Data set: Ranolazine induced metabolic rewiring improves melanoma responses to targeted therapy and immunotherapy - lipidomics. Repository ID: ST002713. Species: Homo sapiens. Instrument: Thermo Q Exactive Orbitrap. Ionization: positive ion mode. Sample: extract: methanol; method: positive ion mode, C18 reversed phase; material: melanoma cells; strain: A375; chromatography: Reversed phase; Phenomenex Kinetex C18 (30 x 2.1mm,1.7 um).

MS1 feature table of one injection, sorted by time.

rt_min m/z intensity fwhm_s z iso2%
3.55 834.7536 3.7e6 5 1 -
3.55 884.7691 3.6e6 5 1 -
3.55 1024.8306 1.6e6 5 1 -
3.55 808.7381 1.2e6 5 1 -
3.55 796.7365 1.2e6 6 1 -
3.55 986.8148 1.1e6 5 1 -
3.55 664.6022 8.3e5 5 - -
3.55 1013.8285 5.8e5 6 1 -
3.55 1050.8455 5.7e5 6 1 -
3.57 924.7992 4.3e7 6 1 -
3.57 898.7838 3.1e7 5 1 -
3.57 848.7688 2.4e7 5 1 -
3.57 690.6177 1.6e7 5 1 18
3.57 822.7532 8.3e6 5 1 21
3.57 975.8189 7.9e6 5 - -
3.57 1000.8299 7.0e6 5 1 -
3.57 860.7692 4.6e6 5 1 -
3.57 886.7845 4.4e6 4 1 -
3.57 937.8021 3.2e6 6 - -
3.57 1026.8459 2.2e6 6 1 -
3.57 235.2380 2.0e6 22 1 -
3.57 962.8154 1.9e6 5 1 -
3.57 575.5031 1.5e6 6 1 -
3.57 130.1593 1.5e6 108 - -
3.57 989.8301 1.2e6 6 1 -
3.57 549.4877 9.7e5 9 1 -
3.57 1015.8465 5.7e5 7 1 -
3.57 699.6057 4.0e5 5 - -
3.59 369.3514 5.4e7 11 1 4
3.59 716.6326 3.3e7 5 1 -
3.59 900.7991 2.4e7 6 1 -
3.59 875.7882 1.7e7 5 - -
3.59 951.8190 1.5e7 5 - -
3.59 862.7848 8.7e6 5 1 -
3.59 976.8292 8.6e6 5 1 -
3.59 938.8152 5.6e6 4 1 -
3.59 1002.8452 5.2e6 6 1 -
3.59 889.8029 4.7e6 6 - -
3.59 836.7692 3.7e6 4 1 16
3.59 742.6491 2.2e6 5 1 -
